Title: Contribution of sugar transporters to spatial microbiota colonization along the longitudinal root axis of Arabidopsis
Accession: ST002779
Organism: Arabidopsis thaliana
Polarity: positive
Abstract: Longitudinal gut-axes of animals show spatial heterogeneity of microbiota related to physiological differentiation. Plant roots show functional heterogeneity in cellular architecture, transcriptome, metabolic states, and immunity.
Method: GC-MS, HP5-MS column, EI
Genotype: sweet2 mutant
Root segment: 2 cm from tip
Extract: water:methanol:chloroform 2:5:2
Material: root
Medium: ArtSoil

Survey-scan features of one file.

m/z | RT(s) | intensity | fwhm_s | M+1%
333.1 | 956 | 2.8e3 | 2 | -
172.0 | 956 | 2.2e3 | 3 | -
102.0 | 956 | 2.1e3 | 3 | -
101.0 | 956 | 4.0e3 | 3 | -
359.1 | 956 | 6.0e3 | 2 | 34
374.1 | 956 | 4.8e3 | 2 | -
173.0 | 956 | 3.0e3 | 3 | -
244.0 | 956 | 2.5e3 | 3 | -
99.0 | 956 | 2.2e3 | 7 | -
100.0 | 957 | 9.9e3 | 3 | -
116.0 | 957 | 3.3e3 | 3 | -
188.0 | 957 | 2.5e3 | 3 | -
146.0 | 957 | 2.1e3 | 2 | -
174.0 | 957 | 2.1e3 | 2 | -
132.0 | 957 | 2.5e3 | 8 | -
171.0 | 957 | 3.5e3 | 3 | -
375.1 | 957 | 1.8e3 | 2 | -
72.0 | 957 | 3.1e3 | 11 | -
160.0 | 960 | 2.9e3 | 1 | -
159.1 | 960 | 1.4e4 | 2 | -
243.1 | 960 | 1.3e4 | 2 | 23
186.0 | 960 | 2.3e3 | 2 | -
202.0 | 960 | 2.1e3 | 2 | -
257.1 | 960 | 3.8e3 | 11 | -
227.0 | 960 | 2.8e3 | 2 | -
146.0 | 961 | 1.7e3 | 1 | -
187.0 | 961 | 3.6e3 | 2 | -
438.2 | 962 | 3.4e3 | 11 | -
439.2 | 962 | 2.0e3 | 10 | -
437.2 | 963 | 7.3e3 | 11 | -
308.1 | 963 | 5.3e3 | 5 | -
309.1 | 963 | 2.6e3 | 6 | -
261.0 | 965 | 4.4e3 | 4 | -
263.0 | 965 | 2.6e3 | 4 | -
262.1 | 965 | 7.6e3 | 4 | -
278.1 | 965 | 1.9e3 | 5 | -
264.0 | 965 | 1.7e3 | 4 | -
307.1 | 965 | 1.3e4 | 4 | -
277.1 | 965 | 4.9e3 | 4 | -
351.1 | 965 | 4.2e3 | 4 | 35
334.1 | 965 | 2.7e3 | 5 | -
91.0 | 966 | 4.5e3 | 7 | -
466.1 | 966 | 1.8e3 | 5 | -
119.0 | 966 | 5.3e3 | 5 | 15
273.1 | 966 | 4.9e3 | 4 | 27
157.0 | 966 | 7.7e3 | 4 | -
249.0 | 966 | 6.9e3 | 4 | -
233.0 | 966 | 4.6e3 | 4 | -
291.1 | 966 | 4.0e3 | 4 | -
248.0 | 966 | 3.8e3 | 4 | -
247.0 | 966 | 2.5e3 | 3 | -
292.1 | 966 | 1.6e3 | 5 | -
117.0 | 966 | 1.3e4 | 4 | 13
133.0 | 966 | 1.3e4 | 5 | 18
331.1 | 966 | 1.0e4 | 3 | -
305.1 | 966 | 9.6e3 | 3 | -
221.1 | 966 | 6.1e3 | 4 | -
143.0 | 966 | 5.6e3 | 4 | -
190.0 | 966 | 3.6e3 | 4 | -
345.1 | 966 | 3.2e3 | 4 | -
230.1 | 966 | 3.1e3 | 8 | -
145.0 | 966 | 3.1e3 | 3 | -
159.0 | 966 | 2.6e3 | 3 | -
161.0 | 966 | 2.5e3 | 3 | 19
175.0 | 966 | 2.3e3 | 6 | -
250.0 | 966 | 2.3e3 | 5 | -
347.1 | 966 | 2.3e3 | 7 | -
287.0 | 966 | 2.2e3 | 4 | -
113.0 | 966 | 2.2e3 | 4 | -
255.0 | 966 | 2.0e3 | 3 | -
158.0 | 966 | 1.8e3 | 5 | -
199.0 | 966 | 1.8e3 | 2 | -
201.0 | 966 | 1.7e3 | 3 | -
453.1 | 966 | 1.7e3 | 3 | 48
335.0 | 966 | 1.6e3 | 5 | -
219.1 | 966 | 1.4e4 | 4 | -
189.0 | 966 | 1.3e4 | 3 | -
231.1 | 966 | 7.6e3 | 2 | -
306.1 | 966 | 6.2e3 | 4 | -
163.0 | 966 | 5.5e3 | 2 | 19
245.1 | 966 | 5.1e3 | 2 | 29
332.1 | 966 | 4.7e3 | 2 | -
105.0 | 966 | 2.8e3 | 8 | -
215.0 | 966 | 2.6e3 | 8 | -
451.2 | 966 | 2.4e3 | 2 | -
97.0 | 966 | 2.2e3 | 4 | -
241.1 | 966 | 2.2e3 | 1 | -
222.0 | 966 | 1.8e3 | 3 | -
317.1 | 966 | 1.6e3 | 4 | -
220.1 | 966 | 7.3e3 | 2 | -
229.1 | 966 | 7.2e3 | 3 | -
203.0 | 966 | 4.9e3 | 2 | -
333.1 | 966 | 2.8e3 | 4 | -
155.0 | 966 | 2.7e3 | 2 | -
89.0 | 966 | 2.4e3 | 4 | -
232.0 | 966 | 2.2e3 | 2 | -
293.0 | 966 | 2.0e3 | 2 | 30
177.0 | 966 | 1.9e3 | 2 | -
327.2 | 970 | 2.2e3 | 2 | 31
321.1 | 974 | 8.0e3 | 2 | 26
331.0 | 974 | 1.6e3 | 3 | -
292.1 | 974 | 3.5e3 | 2 | -
441.2 | 974 | 2.8e3 | 2 | 43
456.2 | 974 | 2.4e3 | 1 | 35
215.0 | 974 | 1.8e3 | 2 | -
317.1 | 974 | 1.6e3 | 2 | -
103.0 | 975 | 1.4e4 | 2 | 11
433.2 | 975 | 1.3e4 | 2 | -
291.1 | 975 | 9.6e3 | 2 | -
205.1 | 975 | 8.3e3 | 2 | -
393.2 | 975 | 7.7e3 | 2 | 43
189.0 | 975 | 4.2e3 | 2 | -
143.0 | 975 | 4.2e3 | 2 | 19
343.1 | 975 | 3.6e3 | 2 | 33
190.1 | 975 | 3.4e3 | 2 | -
230.1 | 975 | 3.2e3 | 2 | -
203.0 | 975 | 2.8e3 | 2 | -
294.1 | 975 | 2.4e3 | 2 | -
161.0 | 975 | 2.4e3 | 2 | -
157.0 | 975 | 2.3e3 | 2 | -
509.2 | 975 | 2.0e3 | 2 | 37
367.2 | 975 | 1.3e4 | 2 | 38
221.1 | 975 | 1.2e4 | 2 | 26
434.2 | 975 | 6.3e3 | 2 | -
293.1 | 975 | 5.7e3 | 2 | -
243.1 | 975 | 3.6e3 | 2 | 25
206.1 | 975 | 3.5e3 | 2 | -
435.2 | 975 | 3.1e3 | 2 | 32
177.0 | 975 | 2.9e3 | 2 | -
419.2 | 975 | 2.7e3 | 2 | -
231.0 | 975 | 2.2e3 | 2 | -
304.1 | 975 | 2.1e3 | 2 | -
507.2 | 975 | 5.3e3 | 2 | 53
355.0 | 976 | 4.2e3 | 2 | -
356.0 | 976 | 1.8e3 | 2 | -
357.0 | 976 | 1.7e3 | 2 | -
281.0 | 976 | 3.7e3 | 3 | 33
233.1 | 976 | 2.0e3 | 2 | 27
232.1 | 976 | 5.5e3 | 2 | -
358.1 | 977 | 2.9e3 | 2 | 30
131.0 | 977 | 1.2e4 | 5 | -
341.1 | 978 | 1.5e3 | 4 | -
117.0 | 982 | 5.7e3 | 2 | -
327.2 | 982 | 4.8e3 | 2 | 30
132.0 | 982 | 3.0e3 | 3 | -
145.0 | 982 | 1.9e3 | 2 | -
281.0 | 982 | 1.6e3 | 2 | -
169.0 | 984 | 1.7e3 | 2 | -
243.0 | 985 | 1.6e3 | 2 | -
361.2 | 985 | 5.1e3 | 1 | 35
129.0 | 985 | 2.7e3 | 4 | -
262.0 | 986 | 1.5e3 | 3 | -
111.0 | 986 | 1.5e3 | 2 | -
319.1 | 986 | 1.3e4 | 2 | 35
205.1 | 986 | 7.2e3 | 2 | 25
103.0 | 986 | 5.4e3 | 3 | -
157.0 | 986 | 2.3e3 | 2 | -
229.0 | 986 | 1.6e3 | 3 | -
97.0 | 986 | 2.2e3 | 2 | -
83.1 | 986 | 2.1e3 | 2 | -
89.0 | 986 | 2.1e3 | 3 | -
357.1 | 988 | 1.6e3 | 2 | 36
290.1 | 989 | 2.5e3 | 2 | -
299.0 | 989 | 2.5e3 | 2 | -
202.0 | 990 | 3.1e3 | 2 | -
316.1 | 990 | 9.5e3 | 1 | 26
217.1 | 990 | 8.3e3 | 2 | 26
301.0 | 990 | 2.7e3 | 2 | -
364.1 | 990 | 1.8e3 | 2 | 38
230.0 | 990 | 1.8e3 | 2 | -
204.1 | 993 | 3.3e3 | 2 | -
126.0 | 995 | 5.5e3 | 3 | -
247.1 | 995 | 1.8e3 | 2 | 29
157.1 | 996 | 7.4e3 | 2 | 16
155.1 | 996 | 3.1e3 | 2 | -
139.1 | 996 | 3.0e3 | 2 | -
229.1 | 996 | 2.1e3 | 2 | -
111.0 | 996 | 2.0e3 | 2 | -
83.0 | 996 | 2.0e3 | 2 | -
97.1 | 996 | 2.8e3 | 2 | -
319.1 | 999 | 3.5e3 | 4 | -
205.1 | 999 | 2.4e3 | 4 | -
221.0 | 1001 | 3.9e3 | 2 | 24
295.1 | 1001 | 2.4e3 | 1 | 33
126.1 | 1002 | 7.1e3 | 2 | -
156.0 | 1002 | 2.6e3 | 3 | -
113.0 | 1002 | 1.8e3 | 3 | -
157.1 | 1002 | 1.1e4 | 3 | 15
155.1 | 1002 | 4.7e3 | 2 | -
97.0 | 1002 | 4.5e3 | 3 | -
229.1 | 1002 | 3.7e3 | 2 | -
111.1 | 1002 | 3.5e3 | 3 | -
143.0 | 1002 | 2.2e3 | 2 | 18
125.0 | 1002 | 2.0e3 | 2 | -
108.0 | 1002 | 1.8e3 | 2 | -
201.1 | 1002 | 1.7e3 | 2 | -
139.1 | 1002 | 5.3e3 | 2 | 18
231.0 | 1002 | 2.0e3 | 3 | -
215.1 | 1002 | 1.6e3 | 3 | -
83.0 | 1002 | 3.2e3 | 3 | -
